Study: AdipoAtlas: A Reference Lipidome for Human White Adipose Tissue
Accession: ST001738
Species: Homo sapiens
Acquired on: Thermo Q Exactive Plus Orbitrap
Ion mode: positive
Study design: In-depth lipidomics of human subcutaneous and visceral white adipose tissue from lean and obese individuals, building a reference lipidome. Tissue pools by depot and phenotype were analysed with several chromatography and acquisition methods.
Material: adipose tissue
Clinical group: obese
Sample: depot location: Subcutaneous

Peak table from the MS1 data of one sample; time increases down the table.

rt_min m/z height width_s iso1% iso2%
1.14 450.343 3.3e5 9 - -
1.14 202.185 3.2e5 3 - -
1.14 412.306 2.9e5 10 - -
1.14 812.563 2.5e5 6 - -
1.14 692.989 2.4e5 18 - -
1.14 860.667 2.3e5 6 - -
1.14 439.852 2.1e5 6 - -
1.14 729.017 2.0e5 7 - -
1.15 338.622 5.2e5 2 - -
1.15 192.123 4.4e5 18 - -
1.15 423.026 3.8e5 7 - -
1.15 338.421 3.5e5 5 - -
1.15 467.346 3.2e5 9 - -
1.15 161.065 2.7e5 12 - -
1.15 249.097 2.5e5 7 - -
1.15 469.822 2.2e5 10 - -
1.15 157.097 2.1e5 10 - -
1.16 414.296 1.1e6 6 - -
1.16 411.319 2.7e5 10 - -
1.16 518.318 2.4e5 8 - -
1.17 482.333 1.7e6 10 50 -
1.17 810.557 1.6e6 7 46 -
1.17 397.304 1.4e6 11 46 -
1.17 294.160 1.1e6 7 - -
1.17 776.573 8.8e5 9 - -
1.17 454.338 6.9e5 6 49 -
1.17 422.775 4.8e5 5 40 -
1.17 494.239 4.4e5 5 - -
1.17 919.603 3.9e5 13 - -
1.17 678.973 3.8e5 17 - -
1.17 563.365 3.0e5 6 98 -
1.17 418.265 2.7e5 11 - -
1.17 796.542 2.6e5 7 - -
1.17 705.519 2.4e5 5 - -
1.17 797.580 2.3e5 3 - -
1.17 206.118 2.3e5 3 - -
1.17 459.804 2.2e5 10 - -
1.17 418.327 2.1e5 5 - -
1.17 407.288 1.9e5 3 - -
1.18 158.154 1.6e6 72 14 -
1.18 439.351 5.1e5 8 - -
1.18 230.129 3.8e5 10 - -
1.18 215.089 3.7e5 8 - -
1.18 216.097 2.5e5 8 - -
1.19 468.972 6.6e5 5 71 -
1.19 512.278 4.4e5 6 - -
1.19 454.301 2.5e5 11 - -
1.19 449.276 1.9e5 7 - -
1.20 568.458 1.3e6 8 40 -
1.20 440.322 1.2e6 10 51 -
1.20 504.302 1.1e6 7 26 -
1.20 404.311 1.0e6 7 - -
1.20 328.212 9.8e5 4 17 -
1.20 297.243 9.6e5 6 - -
1.20 788.552 8.7e5 8 55 -
1.20 299.258 7.5e5 4 - -
1.20 269.211 7.4e5 6 - -
1.20 828.544 6.8e5 10 52 -
1.20 352.231 6.4e5 4 - -
1.20 414.797 5.7e5 8 - -
1.20 469.320 5.6e5 13 - -
1.20 351.980 5.5e5 6 38 -
1.20 281.248 5.4e5 5 - -
1.20 299.201 4.3e5 4 - -
1.20 202.175 4.2e5 9 - -
1.20 330.228 4.0e5 4 - -
1.20 715.002 3.5e5 13 - -
1.20 315.253 3.3e5 5 - -
1.20 358.368 3.1e5 7 - -
1.20 241.180 3.1e5 13 - -
1.20 762.557 3.0e5 11 - -
1.20 678.471 3.0e5 17 - -
1.20 777.577 2.9e5 11 - -
1.20 173.117 2.8e5 4 - -
1.20 270.207 2.8e5 4 - -
1.20 196.097 2.7e5 9 - -
1.20 791.592 2.6e5 12 - -
1.20 344.207 2.6e5 4 - -
1.20 470.795 2.6e5 7 - -
1.20 215.164 2.5e5 13 - -
1.20 193.122 2.5e5 12 - -
1.20 187.133 2.2e5 5 - -
1.20 706.502 2.1e5 9 - -
1.20 197.154 2.1e5 8 - -
1.20 207.138 2.0e5 4 - -
1.20 268.191 1.9e5 8 - -
1.21 313.237 7.3e5 5 30 -
1.21 334.295 6.3e5 3 - -
1.21 317.269 6.0e5 4 - -
1.21 301.216 5.4e5 5 - -
1.21 390.296 4.6e5 6 - -
1.21 319.227 4.0e5 9 - -
1.21 199.133 3.5e5 6 - -
1.21 267.196 3.4e5 6 - -
1.21 332.280 3.4e5 5 - -
1.21 209.117 2.7e5 6 - -
1.21 425.335 2.6e5 6 - -
1.21 291.196 2.5e5 4 - -
1.21 293.175 2.4e5 5 - -
1.21 356.243 2.1e5 4 - -
1.21 223.169 2.1e5 10 - -
1.21 531.871 2.1e5 9 - -
1.21 271.190 1.9e5 4 - -
1.21 283.190 3.3e5 7 - -
1.21 285.206 2.9e5 5 - -
1.21 333.167 2.8e5 3 - -
1.21 243.159 2.5e5 12 - -
1.21 302.233 2.0e5 5 - -
1.22 272.222 1.6e6 3 16 -
1.22 436.328 9.8e5 10 23 -
1.22 918.600 7.1e5 15 - -
1.22 239.994 6.5e5 12 - -
1.22 254.212 5.8e5 4 - -
1.22 213.017 4.7e5 4 - -
1.22 155.107 4.4e5 8 - -
1.22 422.313 4.4e5 13 - -
1.22 790.589 4.3e5 11 - -
1.22 565.381 3.9e5 11 - -
1.22 862.608 3.7e5 8 - -
1.22 404.813 3.5e5 8 - -
1.22 307.148 3.4e5 4 - -
1.22 215.128 3.4e5 7 - -
1.22 195.099 2.9e5 5 - -
1.22 298.246 2.7e5 5 - -
1.22 257.981 2.6e5 13 - -
1.22 417.793 2.4e5 9 - -
1.22 259.154 2.3e5 8 - -
1.22 769.549 2.0e5 4 - -
1.22 335.006 1.9e5 8 - -
1.23 159.028 2.4e6 8 - -
1.23 185.117 1.8e6 19 15 -
1.23 834.579 1.1e6 11 - -
1.23 461.364 6.0e5 13 71 -
1.23 505.348 3.6e5 7 - -
1.23 408.261 3.3e5 3 - -
1.23 201.112 3.3e5 10 - -
1.23 175.002 2.7e5 11 - -
1.23 281.175 2.7e5 9 - -
1.23 215.012 2.5e5 2 - -
1.23 390.797 2.5e5 4 - -
1.23 424.328 2.3e5 9 - -
1.23 354.264 2.1e5 6 - -
1.23 254.102 2.0e5 5 - -
1.23 308.207 1.9e5 4 - -
1.23 249.157 1.9e5 7 - -
1.24 182.093 9.1e5 11 - -
1.24 207.099 6.7e5 3 - -
1.24 350.207 3.9e5 5 - -
1.24 261.017 3.8e5 5 - -
1.24 330.337 2.9e5 9 - -
1.24 230.212 2.6e5 5 - -
1.24 295.066 2.5e5 3 - -
1.24 241.992 2.5e5 12 - -
1.24 335.222 1.9e5 4 - -
1.25 240.196 3.2e5 4 - -
1.25 291.070 3.1e5 8 - -
1.25 241.144 2.8e5 19 - -
1.25 405.127 2.5e5 4 - -
1.26 365.157 6.4e5 10 - -
1.26 258.207 4.7e5 4 - -
1.26 518.362 4.5e5 15 80 -
1.26 446.296 4.1e5 10 - -
1.26 489.359 4.0e5 5 - -
1.26 531.369 3.2e5 12 - -
1.26 392.247 2.5e5 4 - -
1.26 309.170 2.4e5 4 - -
1.26 202.144 2.0e5 7 - -
1.27 835.582 5.4e5 10 - -
1.27 372.259 4.7e5 10 - -
1.27 313.186 3.8e5 15 - -
1.27 561.364 2.3e5 9 - -
1.27 419.317 2.0e6 14 - -
1.27 504.346 1.3e6 16 58 -
1.27 185.129 1.3e6 11 - -
1.27 477.231 8.0e5 17 - -
1.27 433.205 6.2e5 16 - -
1.27 476.351 5.1e5 12 59 -
1.27 542.239 4.9e5 9 30 -
1.27 700.484 4.6e5 22 100 -
1.27 714.500 3.9e5 24 - -
1.27 302.305 3.4e5 9 - -
1.27 994.726 3.3e5 10 55 -
1.27 372.322 3.0e5 6 - -
1.27 215.089 2.8e5 3 - -
1.27 956.710 2.8e5 13 92 -
1.27 236.149 2.6e5 13 - -
1.27 474.281 2.1e5 18 - -
1.28 255.212 2.4e6 9 15 69
1.28 436.309 2.1e6 11 54 -
1.28 968.711 2.1e6 10 - -
1.28 268.104 1.2e6 10 - -
1.28 854.584 5.9e5 10 43 -
1.28 966.695 5.2e5 12 73 -
1.28 183.078 4.9e5 8 - -
1.28 269.175 4.6e5 10 - -
1.28 427.310 3.6e5 12 - -
1.28 748.542 2.7e5 9 - -
1.28 992.710 2.3e5 7 - -
1.28 998.756 2.3e5 10 - -
1.28 500.307 2.0e5 3 - -
1.29 374.579 4.6e5 9 52 -
1.29 341.181 2.1e5 24 - -
1.30 279.155 4.7e5 13 - -
1.30 429.301 3.2e5 13 - -
1.30 492.808 2.1e5 10 - -
1.30 163.968 2.0e5 7 - -
1.31 266.173 2.7e6 4 12 -
1.31 348.211 2.3e6 6 19 -
1.31 255.159 1.6e6 6 19 -
1.31 165.051 1.4e6 16 - -
1.31 473.279 1.3e6 20 - -
1.31 969.714 1.3e6 11 - -
1.31 346.232 6.2e5 10 - -
1.31 167.129 6.0e5 11 - -
1.31 330.212 5.7e5 12 - -
1.31 447.348 5.6e5 9 50 -
1.31 301.266 4.8e5 10 - -
1.31 271.092 4.2e5 11 - -
1.31 179.129 4.1e5 6 - -
1.31 180.175 4.0e5 4 - -
1.31 155.129 3.9e5 4 - -
1.31 499.391 3.9e5 4 - -
1.31 962.626 3.7e5 14 - -
1.31 206.140 3.4e5 5 - -
1.31 433.332 3.2e5 15 - -
1.31 996.742 3.0e5 10 - -
1.31 344.217 2.8e5 10 - -
1.31 281.186 2.6e5 9 - -
1.31 218.139 2.5e5 8 - -
1.31 941.683 2.4e5 12 - -
1.31 245.175 2.3e5 4 - -
1.31 341.137 2.1e5 4 - -
1.31 277.141 1.9e5 3 - -
1.32 272.186 1.5e6 5 11 -
1.32 278.190 5.5e5 9 - -
1.32 289.249 4.3e5 4 - -
1.32 208.170 3.0e5 5 - -
1.32 285.170 2.9e5 7 - -
1.32 282.147 2.4e5 3 - -
1.32 277.194 2.1e5 6 - -
1.33 171.102 4.0e5 24 - -
1.33 237.149 4.0e5 5 - -
1.33 215.089 3.6e5 4 - -
1.33 214.095 2.6e5 4 - -
1.33 309.206 5.2e5 13 - -
1.34 163.098 1.9e6 2 - -
1.34 153.114 1.1e6 11 - -
1.34 462.335 1.0e6 13 - -
1.34 419.818 1.0e6 12 31 -
1.34 426.324 9.8e5 11 48 -
1.34 986.721 9.6e5 13 68 24
1.34 165.114 8.5e5 3 - -
1.34 548.328 5.9e5 11 - -
1.34 191.180 4.6e5 4 - -
1.34 350.187 4.4e5 10 - -
1.34 940.679 4.0e5 9 - -
1.34 820.600 4.0e5 11 - -
1.34 161.082 3.5e5 13 - -
1.34 984.706 3.5e5 9 68 -
1.34 327.217 3.1e5 11 - -
1.34 455.249 3.0e5 19 - -
1.34 553.383 2.8e5 15 - -
1.34 476.314 2.3e5 8 - -
1.34 192.160 2.0e5 29 - -
1.34 906.637 1.9e5 10 - -
1.35 251.201 2.5e6 5 19 -
1.35 416.228 1.1e6 9 22 -
1.35 348.275 5.2e5 6 - -
1.35 251.125 4.0e5 7 - -
1.35 737.015 3.9e5 18 - -
1.35 213.149 3.2e5 21 - -
1.35 335.143 3.0e5 4 - -
1.35 214.085 2.9e5 22 - -
1.35 750.529 2.7e5 18 - -
1.35 963.629 2.6e5 8 - -
1.35 609.407 2.1e5 12 - -
1.36 246.170 2.5e6 7 15 -
1.36 227.128 1.3e6 11 - -
1.36 213.112 9.1e5 8 - -
1.36 230.139 5.2e5 5 - -
1.36 238.165 5.0e5 9 - -
1.36 412.309 4.7e5 12 50 -
1.36 288.253 2.2e5 13 - -
1.37 946.727 6.1e5 13 - -
1.37 462.837 5.9e5 12 - -
1.37 158.093 3.7e5 9 - -
1.37 284.295 3.2e5 39 - -
1.37 959.694 2.2e5 11 - -
1.37 834.615 1.9e5 10 - -
1.38 274.274 1.7e6 11 18 -
1.38 262.165 4.2e5 6 - -
1.39 338.218 2.1e5 4 - -
1.40 212.165 1.1e6 6 10 -
1.40 751.030 2.4e5 21 - -
1.40 783.565 2.3e5 17 - -
1.40 230.175 1.1e6 6 17 -
1.40 229.144 8.0e5 8 - -
1.40 215.089 2.9e5 7 - -
1.40 315.816 2.3e5 11 - -
1.40 463.338 2.1e5 8 - -
1.40 280.520 1.9e5 12 - -
1.41 247.154 1.0e6 5 16 -
1.41 280.176 3.4e5 6 - -
1.41 214.095 2.4e5 5 - -
1.42 245.139 4.8e5 6 - -
1.42 948.743 3.8e5 11 62 -
1.42 540.375 3.7e5 15 - -
1.42 958.690 3.2e5 9 - -
1.42 945.713 3.2e5 13 - -
1.42 308.186 1.9e5 8 - -
1.43 441.330 1.7e6 14 - -
1.43 448.821 1.4e6 13 32 -
1.43 323.182 7.3e5 12 - -
1.43 483.377 7.3e5 12 56 -
1.43 767.542 7.1e5 15 - -
1.43 722.497 5.9e5 23 44 -
1.43 469.361 5.7e5 11 - -
1.43 409.184 5.0e5 11 - -
1.43 419.775 3.8e5 7 45 -
1.43 179.093 2.7e5 16 - -
1.43 498.866 2.1e5 12 - -
1.43 960.705 2.1e5 11 54 -
1.43 225.110 2.0e5 15 - -
1.43 462.353 1.9e5 8 - -
1.43 827.591 1.9e5 13 - -
1.44 151.098 1.3e6 3 - -
1.44 526.359 1.0e6 16 53 -
1.44 208.100 6.7e5 13 - -
1.44 190.109 6.3e5 2 - -
1.44 192.125 6.0e5 7 - -
1.44 178.109 5.9e5 3 - -
1.44 176.093 4.8e5 3 - -
1.44 204.125 4.5e5 3 - -
1.44 177.114 4.1e5 14 - -
1.44 736.513 4.0e5 24 - -
1.44 947.730 3.9e5 13 - -
1.44 231.136 3.3e5 8 - -
1.44 205.091 2.9e5 11 - -
1.44 219.135 2.7e5 5 - -
1.44 206.140 2.7e5 10 - -
1.44 152.118 2.6e5 5 - -
1.44 175.098 2.3e5 13 - -
1.44 167.093 2.2e5 9 - -
1.44 263.149 2.0e5 4 - -
1.44 525.354 2.0e5 14 - -
1.44 469.389 1.9e5 5 - -
1.45 393.210 1.8e6 11 17 -
1.45 371.228 1.4e6 11 22 -
1.45 512.845 1.2e6 17 - -
1.45 918.695 7.3e5 11 60 -
1.45 256.264 5.0e5 48 - -
1.45 247.210 3.8e5 22 - -
1.45 482.369 2.8e5 11 - -
1.45 266.165 2.0e5 13 - -
1.46 458.322 1.9e6 12 52 -
1.46 920.711 9.2e5 10 63 -
1.46 441.832 8.4e5 15 - -
1.46 544.304 7.7e5 8 26 -
1.46 964.737 5.5e5 14 60 -
1.46 405.301 4.5e5 12 47 -
1.46 759.028 3.4e5 32 - -
1.46 455.345 3.2e5 8 - -
1.46 469.863 2.7e5 13 - -
1.46 583.509 2.7e5 16 - -
1.46 540.877 2.4e5 17 - -
1.46 790.539 2.2e5 11 - -
1.46 358.207 2.1e5 16 - -
1.46 465.330 1.9e5 5 - -
1.46 766.539 1.6e6 15 - -
1.46 526.293 1.4e6 14 32 -
1.46 794.570 1.3e6 14 43 -
1.46 792.554 9.0e5 14 50 -
1.46 962.721 8.2e5 12 61 -
1.46 878.605 5.4e5 11 44 -
1.46 722.999 4.1e5 28 - -
1.46 280.186 3.4e5 10 - -
1.46 416.286 2.6e5 10 - -
1.46 934.690 2.5e5 12 63 -
1.46 864.626 2.0e5 12 - -
1.47 246.207 2.5e6 22 - -
1.47 512.343 2.3e6 16 19 -
1.47 163.098 1.6e6 2 - -
1.47 484.348 8.1e5 13 19 -
1.47 936.706 5.2e5 11 61 -
1.47 165.077 3.7e5 15 - -
1.47 451.314 3.1e5 11 52 -
1.47 898.610 2.9e5 11 - -
1.47 361.274 2.9e5 7 - -
1.47 511.372 2.2e5 13 - -
1.47 1006.652 1.9e5 15 - -
1.48 183.138 1.2e6 5 12 -
1.48 448.337 7.4e5 12 53 -
1.48 246.243 5.8e5 13 - -
1.48 498.364 3.7e5 13 - -
1.48 442.333 2.7e5 15 - -
1.48 759.529 2.2e5 30 - -
1.49 374.239 7.2e5 17 - -
1.50 394.267 2.7e5 21 - -
1.50 811.568 2.4e5 15 - -
1.50 214.095 2.4e5 13 - -
